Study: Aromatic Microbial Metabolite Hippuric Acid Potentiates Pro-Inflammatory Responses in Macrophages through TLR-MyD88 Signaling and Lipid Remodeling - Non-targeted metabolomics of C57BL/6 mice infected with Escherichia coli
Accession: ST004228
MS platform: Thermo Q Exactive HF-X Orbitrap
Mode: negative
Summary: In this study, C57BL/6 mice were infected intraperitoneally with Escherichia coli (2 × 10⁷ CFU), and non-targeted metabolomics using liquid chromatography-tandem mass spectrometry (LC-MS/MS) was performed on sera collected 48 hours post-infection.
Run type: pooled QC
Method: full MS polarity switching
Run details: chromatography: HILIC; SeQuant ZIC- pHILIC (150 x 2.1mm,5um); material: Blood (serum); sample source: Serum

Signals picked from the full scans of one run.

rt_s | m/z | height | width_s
91 | 544.2691 | 5.8e5 | 6
91 | 358.9935 | 5.6e5 | 19
91 | 871.5921 | 5.4e5 | 19
91 | 281.2633 | 5.1e5 | 11
91 | 377.0040 | 4.1e5 | 17
91 | 369.2285 | 3.3e5 | 13
91 | 229.2084 | 3.0e5 | 10
91 | 363.2544 | 2.2e5 | 8
92 | 361.2024 | 1.0e6 | 18
92 | 159.1026 | 9.0e5 | 19
92 | 242.1765 | 7.8e5 | 8
92 | 763.5625 | 6.3e5 | 20
92 | 205.1598 | 5.3e5 | 32
92 | 295.1552 | 3.7e5 | 20
92 | 207.1028 | 3.3e5 | 6
92 | 229.1446 | 3.3e5 | 23
92 | 154.0371 | 3.2e5 | 11
92 | 333.0078 | 3.1e5 | 13
92 | 281.2757 | 3.1e5 | 8
92 | 349.2751 | 3.0e5 | 11
92 | 168.0501 | 2.3e5 | 9
92 | 307.1918 | 2.2e5 | 10
93 | 129.0920 | 2.2e6 | 21
93 | 299.2230 | 3.8e5 | 8
94 | 129.0556 | 3.9e6 | 3
94 | 142.0999 | 2.1e6 | 18
94 | 241.0392 | 4.1e5 | 16
94 | 249.1499 | 3.0e5 | 21
94 | 361.2387 | 3.0e5 | 9
95 | 281.2416 | 3.1e6 | 13
95 | 285.2072 | 1.5e6 | 17
95 | 868.5709 | 5.2e5 | 19
95 | 375.0250 | 3.2e5 | 15
96 | 457.3329 | 5.0e5 | 19
96 | 142.6015 | 4.3e5 | 16
96 | 726.5112 | 2.9e5 | 12
98 | 337.0391 | 6.0e5 | 16
98 | 295.1915 | 3.3e5 | 17
98 | 117.0557 | 2.2e5 | 10
98 | 255.1239 | 2.1e5 | 12
99 | 87.0087 | 3.8e5 | 20
99 | 165.0920 | 3.3e5 | 19
99 | 514.3058 | 2.9e5 | 9
99 | 225.1134 | 2.8e5 | 19
100 | 153.0193 | 1.2e6 | 18
100 | 167.0577 | 2.7e5 | 22
100 | 431.3172 | 2.5e5 | 9
100 | 299.1503 | 2.4e5 | 19
100 | 264.1606 | 2.0e5 | 8
100 | 326.1881 | 2.0e5 | 10
101 | 174.9872 | 9.8e5 | 18
101 | 186.1136 | 5.5e5 | 20
101 | 148.1000 | 4.1e5 | 15
101 | 85.9996 | 3.9e5 | 21
101 | 517.2939 | 3.5e5 | 12
101 | 764.5656 | 2.5e5 | 7
101 | 193.0870 | 2.5e5 | 20
101 | 188.0066 | 2.4e5 | 13
102 | 180.0193 | 1.5e6 | 6
102 | 152.9958 | 1.5e6 | 6
102 | 107.0502 | 6.4e5 | 15
103 | 78.9590 | 2.2e6 | 7
103 | 99.0451 | 6.7e5 | 29
103 | 188.0717 | 3.6e5 | 13
103 | 598.3161 | 3.4e5 | 17
103 | 311.1865 | 3.1e5 | 17
103 | 362.2055 | 2.4e5 | 7
104 | 182.0460 | 1.3e6 | 18
104 | 241.1083 | 3.6e5 | 30
104 | 616.4722 | 2.2e5 | 9
104 | 513.2266 | 2.2e5 | 13
105 | 405.2650 | 3.3e6 | 26
105 | 478.2943 | 2.5e6 | 19
105 | 141.0921 | 1.5e6 | 19
105 | 437.2590 | 9.1e5 | 9
105 | 155.0713 | 8.9e5 | 21
105 | 331.1918 | 4.7e5 | 12
105 | 610.3730 | 4.1e5 | 11
105 | 526.2949 | 3.6e5 | 18
105 | 116.0797 | 2.8e5 | 15
105 | 301.1662 | 2.6e5 | 13
105 | 483.2428 | 2.3e5 | 9
106 | 566.3259 | 2.4e6 | 19
106 | 173.9947 | 1.6e6 | 20
106 | 345.2073 | 1.3e6 | 18
106 | 171.1027 | 1.1e6 | 28
106 | 498.2633 | 1.0e6 | 18
106 | 185.0819 | 8.6e5 | 23
106 | 283.1915 | 8.3e5 | 17
106 | 544.3419 | 5.7e5 | 17
106 | 407.0071 | 4.1e5 | 12
106 | 128.5740 | 4.0e5 | 21
106 | 146.0925 | 2.7e5 | 16
108 | 484.2598 | 1.4e6 | 17
108 | 508.2599 | 1.1e6 | 20
108 | 296.0995 | 7.7e5 | 17
108 | 302.9851 | 6.4e5 | 19
108 | 128.5725 | 4.7e5 | 19
108 | 169.0870 | 4.3e5 | 36
108 | 211.0977 | 3.8e5 | 36
108 | 599.3206 | 3.5e5 | 16
108 | 135.9709 | 3.1e5 | 38
108 | 147.0920 | 3.0e5 | 8
109 | 507.2521 | 1.7e6 | 20
109 | 117.0709 | 1.0e6 | 12
109 | 300.1817 | 8.4e5 | 10
109 | 536.2790 | 6.9e5 | 20
109 | 504.3102 | 5.6e5 | 16
109 | 163.0400 | 5.3e5 | 19
109 | 436.2835 | 4.6e5 | 12
109 | 146.0908 | 3.5e5 | 18
109 | 199.0977 | 3.1e5 | 25
109 | 69.8156 | 3.0e5 | 13
109 | 238.1085 | 2.6e5 | 20
109 | 241.1446 | 2.5e5 | 15
109 | 69.8162 | 2.5e5 | 13
109 | 65.0415 | 2.3e5 | 9
109 | 259.1189 | 2.2e5 | 18
110 | 452.2787 | 4.0e6 | 16
110 | 115.0764 | 3.9e6 | 20
110 | 492.3101 | 3.3e6 | 15
110 | 606.3432 | 3.2e6 | 18
110 | 152.9958 | 3.0e6 | 8
110 | 520.3414 | 3.0e6 | 17
110 | 225.0078 | 2.9e6 | 28
110 | 542.3259 | 2.9e6 | 16
110 | 483.2522 | 2.6e6 | 18
110 | 480.3100 | 2.4e6 | 21
110 | 377.2700 | 2.1e6 | 12
110 | 496.2816 | 1.8e6 | 13
110 | 570.3420 | 1.4e6 | 15
110 | 550.3161 | 1.3e6 | 11
110 | 423.2521 | 1.1e6 | 13
110 | 494.2659 | 1.0e6 | 13
110 | 455.2208 | 9.8e5 | 17
110 | 567.3294 | 7.9e5 | 19
110 | 154.0873 | 6.4e5 | 13
110 | 568.3626 | 6.3e5 | 10
110 | 564.3314 | 6.3e5 | 13
110 | 566.3463 | 5.9e5 | 12
110 | 279.2244 | 5.6e5 | 12
110 | 479.2978 | 5.6e5 | 19
110 | 137.0009 | 5.4e5 | 11
110 | 358.1697 | 5.0e5 | 4
110 | 608.3583 | 4.4e5 | 17
110 | 105.0376 | 4.4e5 | 10
110 | 502.2946 | 4.1e5 | 17
110 | 443.2573 | 4.1e5 | 17
110 | 449.2677 | 3.4e5 | 16
110 | 108.8153 | 3.4e5 | 17
110 | 237.1862 | 3.4e5 | 9
110 | 207.1027 | 3.1e5 | 15
110 | 445.2730 | 3.0e5 | 11
110 | 67.1488 | 2.9e5 | 12
110 | 184.0979 | 2.7e5 | 13
110 | 67.1494 | 2.6e5 | 7
110 | 145.5869 | 2.4e5 | 8
110 | 145.5885 | 2.2e5 | 8
110 | 109.3181 | 2.2e5 | 10
110 | 516.3096 | 2.2e5 | 9
111 | 490.2944 | 2.3e6 | 15
111 | 149.0607 | 2.3e6 | 9
111 | 602.3110 | 2.1e6 | 10
111 | 492.2500 | 1.4e6 | 15
111 | 469.2530 | 1.3e6 | 10
111 | 281.2412 | 1.1e6 | 10
111 | 512.2789 | 8.9e5 | 12
111 | 540.3103 | 7.4e5 | 16
111 | 145.0829 | 6.4e5 | 13
111 | 508.3415 | 5.6e5 | 12
111 | 135.0921 | 5.4e5 | 12
111 | 145.0848 | 5.1e5 | 13
111 | 203.0926 | 4.5e5 | 17
111 | 181.0272 | 4.5e5 | 17
111 | 139.0764 | 3.8e5 | 13
111 | 346.2106 | 3.5e5 | 18
111 | 363.2309 | 3.4e5 | 11
111 | 108.3114 | 3.2e5 | 16
111 | 109.0294 | 3.1e5 | 15
111 | 214.1086 | 2.6e5 | 16
112 | 540.3312 | 1.2e6 | 10
112 | 202.1086 | 1.0e6 | 10
112 | 254.1165 | 6.1e5 | 9
112 | 178.5811 | 5.5e5 | 7
112 | 267.1240 | 5.4e5 | 13
112 | 447.2887 | 5.4e5 | 15
112 | 140.0842 | 4.8e5 | 8
112 | 395.2206 | 4.7e5 | 10
112 | 108.3103 | 4.2e5 | 16
112 | 562.3155 | 4.0e5 | 15
112 | 227.0046 | 3.8e5 | 7
112 | 163.0166 | 3.6e5 | 13
112 | 133.0582 | 3.4e5 | 7
112 | 491.2421 | 3.2e5 | 13
112 | 440.2183 | 3.1e5 | 10
112 | 574.3160 | 3.1e5 | 10
112 | 503.3015 | 3.1e5 | 7
112 | 139.3339 | 2.7e5 | 12
113 | 125.0009 | 1.2e6 | 13
113 | 578.3108 | 1.1e6 | 10
